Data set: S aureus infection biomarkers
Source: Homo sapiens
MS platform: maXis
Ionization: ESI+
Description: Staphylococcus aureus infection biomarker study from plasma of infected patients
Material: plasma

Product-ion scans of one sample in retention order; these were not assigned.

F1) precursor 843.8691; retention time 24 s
372.067 6
373.069 1
528.877 4
542.895 2
602.912 20
603.916 5
693.970 4
715.960 1
728.805 3
843.869 100

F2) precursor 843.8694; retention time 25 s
372.067 2
528.876 5
529.878 1
542.891 4
602.912 23
603.915 5
693.977 4
715.958 1
728.806 3
843.869 100

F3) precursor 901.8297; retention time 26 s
372.064 5
602.913 11
843.871 100
844.873 22
845.873 4

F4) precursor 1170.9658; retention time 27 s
174.053 22
350.085 100
351.088 15
843.871 25
844.872 6

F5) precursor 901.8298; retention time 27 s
372.067 5
602.915 12
843.868 100
844.874 18

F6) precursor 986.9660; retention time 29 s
449.021 9
466.048 9
560.903 11
602.912 33
652.972 17
656.790 11
730.824 16
803.877 100
804.881 20
821.885 29

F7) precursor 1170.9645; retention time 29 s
174.053 21
350.084 100
351.087 16
843.870 19

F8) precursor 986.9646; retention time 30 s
449.022 9
560.901 12
602.913 38
639.761 9
652.971 17
656.787 11
730.828 16
803.878 100
804.880 20
821.887 27

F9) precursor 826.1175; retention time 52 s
146.059 6
188.071 43
189.072 6
205.097 11
622.027 100
623.030 13

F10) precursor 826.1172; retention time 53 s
188.070 50
189.074 5
205.097 8
622.029 100
623.033 11

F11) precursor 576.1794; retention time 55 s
121.008 6
121.031 27
146.059 12
188.071 100
189.068 17
196.028 5
196.060 59
205.097 7
300.054 5

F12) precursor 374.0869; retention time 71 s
108.046 58
109.051 15
150.059 7
151.066 11
156.048 89
187.988 6
196.065 5
198.059 100
199.059 11
288.024 5

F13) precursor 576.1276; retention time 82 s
174.025 13
210.045 24
218.014 17
228.055 32
236.027 16
254.033 100
272.045 23
345.114 17
397.072 32
415.082 34

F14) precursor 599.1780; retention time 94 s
152.034 5
204.009 5
206.027 12
247.050 7
248.036 8
287.101 4
293.061 5
335.067 100
336.070 16
337.070 7

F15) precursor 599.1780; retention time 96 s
152.032 8
206.024 12
247.050 6
248.037 8
287.102 7
293.059 5
335.068 100
336.071 18
337.068 6

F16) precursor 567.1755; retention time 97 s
160.030 5
210.046 7
259.075 42
260.072 9
277.086 100
278.087 16
303.061 10
344.127 9
395.119 5
523.193 5

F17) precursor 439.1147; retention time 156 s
204.032 10
205.039 6
245.075 15
247.049 5
263.084 27
264.078 7
300.998 7
305.091 7
421.100 31
439.115 100

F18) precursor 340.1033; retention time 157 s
113.025 10
141.017 12
144.045 10
147.046 10
148.058 8
148.077 10
149.049 9
164.070 100
165.074 13
190.080 9

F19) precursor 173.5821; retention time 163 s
128.051 17
132.023 24
134.061 16
135.048 39
136.056 64
148.055 100
154.067 23
155.058 40
161.026 19
163.069 87

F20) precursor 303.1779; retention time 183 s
98.978 6
169.039 8
195.096 5
205.045 6
220.062 10
239.114 6
247.095 6
303.176 100

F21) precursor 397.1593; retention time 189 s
160.040 5
169.068 6
217.079 6
223.088 5
247.089 6
269.988 5
270.143 6
331.217 5
397.159 100

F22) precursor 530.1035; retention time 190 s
110.072 21
126.053 18
138.055 26
170.027 16
181.062 15
217.081 16
245.076 12
321.091 16
354.071 100
355.076 15

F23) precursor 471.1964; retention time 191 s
113.026 1
211.071 1
271.149 1
294.162 2
295.148 1
361.185 1
435.146 1
435.222 9
436.225 2
471.195 100

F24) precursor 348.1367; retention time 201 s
97.101 5
139.111 8
217.040 48
230.055 12
235.054 9
245.074 6
316.108 30
317.110 7
334.121 100
335.123 18

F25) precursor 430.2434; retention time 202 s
99.044 6
102.094 6
115.041 9
123.118 10
159.064 24
216.122 100
217.126 6

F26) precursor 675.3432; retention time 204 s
84.079 16
129.101 100
130.104 16
185.094 14
209.092 28
213.087 34
226.122 49
244.132 17
260.197 22
344.126 16

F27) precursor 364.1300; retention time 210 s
102.056 6
185.074 6
217.041 20
229.042 6
230.049 20
346.126 24
348.131 9
361.219 13
362.223 24
364.129 100

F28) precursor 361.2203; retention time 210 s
142.088 6
217.041 12
230.050 11
258.061 9
287.078 7
328.109 26
346.119 73
347.119 7
359.208 7
361.222 100

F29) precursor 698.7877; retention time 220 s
120.082 100
121.086 12
159.078 11
177.087 64
207.114 20
235.108 25
240.137 20
324.159 12
382.169 15
497.202 24

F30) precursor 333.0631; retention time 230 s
213.102 31
226.073 46
227.081 11
229.097 17
231.061 15
240.090 26
241.098 100
242.101 15
255.114 26
283.108 31

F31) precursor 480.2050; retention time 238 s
107.048 7
135.080 97
173.095 23
175.059 6
177.092 6
207.084 9
209.118 100
210.119 10
223.082 9
251.128 7

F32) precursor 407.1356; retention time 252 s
258.033 19
260.028 12
285.978 7
286.028 100
287.030 21
288.026 36
318.051 16
319.052 5
320.048 12
404.238 6

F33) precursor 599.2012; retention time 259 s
171.071 7
192.082 12
207.092 100
208.097 14
235.098 11
299.136 6
313.153 4
377.147 4

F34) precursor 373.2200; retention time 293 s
243.121 100
244.122 8
257.141 5
373.219 57

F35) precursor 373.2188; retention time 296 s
243.121 100
244.123 11
373.219 48

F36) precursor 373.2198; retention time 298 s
243.121 100
244.127 15
373.219 49

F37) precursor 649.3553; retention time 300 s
192.103 17
216.105 8
234.112 100
235.115 8
236.126 12
301.115 8
359.198 8
399.191 11
475.330 10
476.354 7

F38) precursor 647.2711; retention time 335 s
190.087 6
205.097 7
255.112 9
299.140 100
300.143 13
301.116 8
327.135 11
441.162 12
443.184 6
647.268 16

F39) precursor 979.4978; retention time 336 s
120.082 82
136.075 100
147.078 36
216.098 37
248.125 55
283.144 27
379.162 29
416.214 91
417.219 34
440.212 38

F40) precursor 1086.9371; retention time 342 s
120.080 34
129.103 23
136.075 46
147.077 19
248.122 23
269.126 19
270.143 29
288.154 100
289.161 20
416.211 25

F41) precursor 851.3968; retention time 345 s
110.074 5
120.080 10
129.104 8
136.073 5
159.094 5
184.076 5
187.108 8
207.116 14
437.192 100
438.193 22

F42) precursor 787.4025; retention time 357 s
159.092 5
184.073 100
185.077 15
207.115 7
373.200 13
437.192 53
438.192 14

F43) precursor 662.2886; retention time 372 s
115.037 6
205.096 12
255.114 18
300.146 8
313.155 100
314.157 29
341.146 11
455.182 13
457.194 10
662.292 6

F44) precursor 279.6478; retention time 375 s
124.999 33
149.013 11
154.942 12
172.952 20
180.957 11
181.026 18
184.073 100
190.963 48
216.981 37
240.098 18

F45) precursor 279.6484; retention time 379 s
104.105 24
112.992 18
124.999 30
149.012 10
154.937 10
184.074 100
190.964 46
198.970 22
216.978 69
228.981 10

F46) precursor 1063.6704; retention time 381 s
104.107 19
184.073 42
502.329 5
520.339 100
521.343 26
526.328 5
544.339 94
545.342 27
546.345 5
1063.670 25

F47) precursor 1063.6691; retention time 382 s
104.108 31
184.074 58
483.247 7
502.331 7
520.339 100
521.343 27
542.322 14
544.340 91
545.342 27
1063.669 11

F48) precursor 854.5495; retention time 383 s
104.107 33
146.983 6
483.247 97
484.251 23
485.250 4
542.321 100
543.327 30
544.326 4

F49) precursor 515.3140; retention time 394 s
104.107 61
146.981 22
184.073 11
216.979 11
240.100 6
313.273 33
449.198 6
459.248 100
460.252 5
478.329 16

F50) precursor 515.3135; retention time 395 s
86.097 5
104.107 62
146.982 25
184.072 11
216.980 11
240.098 5
313.274 38
459.248 100
478.256 5
478.329 17

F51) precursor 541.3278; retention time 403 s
104.108 57
146.982 18
184.074 18
216.979 6
339.220 7
339.289 22
475.215 10
485.263 100
486.268 7
504.344 11

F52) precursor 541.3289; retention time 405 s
104.107 45
146.982 21
184.073 17
216.978 7
339.222 5
339.290 24
475.214 7
485.264 100
486.266 7
504.343 11

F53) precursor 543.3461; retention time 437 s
104.082 6
104.105 43
105.112 7
125.004 7
146.984 22
184.074 61
341.303 24
487.279 100
488.281 13
506.361 9

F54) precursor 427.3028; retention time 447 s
98.972 6
141.992 6
184.069 8
337.204 16
339.223 6
427.301 100

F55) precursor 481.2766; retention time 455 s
124.997 8
223.065 39
224.069 8
225.041 33
226.048 12
281.053 16
299.061 43
301.056 9
479.260 21
481.279 100

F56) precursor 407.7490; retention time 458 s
124.998 19
163.018 19
179.038 15
184.073 100
185.012 14
185.075 16
189.008 17
191.001 16
203.021 16
264.269 20

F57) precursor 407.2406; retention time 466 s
125.002 7
163.020 4
171.001 3
174.994 7
184.074 21
185.075 4
189.006 3
264.276 4
351.183 10
407.240 100

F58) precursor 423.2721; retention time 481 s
86.097 5
131.004 5
167.046 5
174.994 5
184.074 31
367.197 16
417.392 4
423.269 100

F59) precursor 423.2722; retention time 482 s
86.099 5
149.103 5
172.046 5
172.127 5
184.076 20
216.980 5
223.112 4
245.942 7
367.203 12
423.272 100

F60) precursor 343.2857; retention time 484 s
95.083 6
125.000 13
184.074 100
256.261 7
262.254 5
264.236 5
264.267 75
265.269 11

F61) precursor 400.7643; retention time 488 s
117.961 6
124.999 8
163.015 5
184.073 100
185.074 6
264.269 10
273.021 6
319.192 9
337.201 26
338.204 6

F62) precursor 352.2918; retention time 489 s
124.999 19
184.073 100
185.075 5
264.269 56
265.274 13

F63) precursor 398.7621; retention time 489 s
104.108 5
124.999 15
184.074 100
256.012 7
258.005 7
264.268 16
272.999 9
273.999 7
337.204 34
338.197 8

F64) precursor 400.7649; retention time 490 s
125.000 15
184.073 100
185.077 12
222.038 5
258.007 8
264.275 5
272.993 4
319.196 10
337.205 24
338.202 5

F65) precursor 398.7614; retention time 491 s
125.001 16
184.074 100
203.027 6
255.996 8
258.001 6
264.268 10
274.011 7
319.199 8
331.222 7
337.206 29

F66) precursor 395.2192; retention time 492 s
116.986 24
157.015 23
170.996 39
174.990 92
176.987 24
177.007 34
185.011 22
189.006 100
191.001 37
331.171 23

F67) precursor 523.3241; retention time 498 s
111.046 1
184.045 1
184.074 20
185.074 1
224.066 1
465.246 1
467.258 8
468.269 1
521.306 10
523.324 100

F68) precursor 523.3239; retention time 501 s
104.109 3
184.074 59
185.080 4
465.240 5
467.263 6
521.312 30
523.323 100

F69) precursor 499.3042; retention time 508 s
104.107 7
121.104 8
140.065 8
165.086 6
184.072 11
188.947 7
195.063 11
262.254 8
497.271 8
499.303 100

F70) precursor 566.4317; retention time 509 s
184.074 7
247.166 13
282.283 8
309.328 7
339.249 100
340.249 35
341.255 8
341.308 7
563.437 12
564.435 12

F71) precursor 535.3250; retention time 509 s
124.999 1
184.073 6
251.048 2
279.152 5
282.278 1
363.171 2
405.191 1
479.266 12
480.266 3
535.323 100

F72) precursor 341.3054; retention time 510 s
109.086 6
125.001 13
163.008 7
184.072 100
236.237 7
237.236 6
262.252 22
264.272 30
265.276 5

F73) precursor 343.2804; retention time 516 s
77.041 10
125.001 22
129.068 9
131.083 9
135.080 10
145.103 25
159.116 11
184.073 100
262.253 16
264.267 31

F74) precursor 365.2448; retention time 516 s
82.063 7
107.084 5
124.998 16
149.025 13
184.073 100
185.079 5
236.232 7
264.269 27
265.275 9

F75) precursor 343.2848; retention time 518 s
124.998 22
133.099 10
145.103 6
164.040 7
174.994 5
184.072 100
185.075 6
262.262 12
263.248 5
264.267 38

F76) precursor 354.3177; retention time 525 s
124.998 16
131.086 9
184.074 100
185.075 9
236.239 14
262.256 4
263.246 5
264.268 43
265.272 11

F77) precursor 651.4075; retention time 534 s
119.084 2
124.998 2
184.074 14
185.078 4
249.111 1
593.333 1
595.347 8
596.358 4
649.390 12
651.407 100

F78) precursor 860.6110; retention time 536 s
184.072 84
250.252 11
262.049 11
262.253 100
263.255 34
264.265 14
280.266 21
500.487 11
518.489 45
519.497 25

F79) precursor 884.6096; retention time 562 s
184.071 22
283.023 7
283.999 10
305.979 7
341.304 15
347.102 5
625.511 8
627.542 18
628.526 7
884.608 100

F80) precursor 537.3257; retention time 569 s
253.042 94
254.047 15
282.281 48
309.105 90
310.109 19
365.116 12
365.167 100
366.174 27
421.228 17
499.277 15

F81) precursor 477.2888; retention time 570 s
147.118 13
161.126 4
251.044 11
253.043 100
254.045 13
309.106 37
310.106 12
327.110 9
365.167 15

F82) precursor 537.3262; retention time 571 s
253.043 76
254.047 17
271.054 14
282.279 51
283.284 10
309.105 100
310.107 16
365.166 75
366.174 22
499.271 12

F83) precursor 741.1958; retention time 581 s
167.056 61
184.074 44
225.045 30
239.096 50
299.062 100
300.061 29
344.977 25
359.028 63
360.031 25
415.037 22

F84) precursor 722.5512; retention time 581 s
184.073 100
186.082 8
269.120 4
299.062 6
361.270 7
539.534 5
542.501 4
719.476 9
720.470 11
722.555 78

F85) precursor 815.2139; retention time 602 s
167.053 46
184.073 82
225.043 39
239.094 83
285.009 37
299.063 83
300.066 24
355.070 100
356.068 36
359.029 50

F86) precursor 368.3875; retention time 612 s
93.070 10
109.104 8
119.088 9
135.115 10
147.116 18
148.121 7
161.134 12
175.151 14
209.076 8
368.389 100

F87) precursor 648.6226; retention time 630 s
252.271 9
264.270 100
265.273 10
282.280 16

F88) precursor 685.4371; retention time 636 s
560.516 3
685.438 100

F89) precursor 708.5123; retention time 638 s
439.203 13
495.264 72
496.270 26
551.325 100
552.333 39
553.338 9
607.393 70
608.397 37
663.451 39
664.460 22

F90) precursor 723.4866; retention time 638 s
439.204 11
495.266 50
496.272 17
551.330 44
552.331 19
607.394 36
608.401 15
663.458 16
685.437 100
686.436 23

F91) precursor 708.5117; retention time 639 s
439.202 13
495.267 93
496.270 37
551.330 83
552.330 37
607.392 100
608.393 27
609.400 7
663.452 60
664.451 15

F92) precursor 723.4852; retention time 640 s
439.204 9
495.265 35
496.271 19
551.329 45
552.330 16
607.390 26
608.394 14
663.456 12
685.436 100
686.439 26

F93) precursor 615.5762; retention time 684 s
134.998 4
615.579 100

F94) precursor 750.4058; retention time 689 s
709.378 100
710.383 54
711.314 8
711.380 62
712.389 8

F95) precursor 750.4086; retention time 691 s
693.354 5
709.290 7
709.380 100
710.384 55
711.382 53
712.388 24
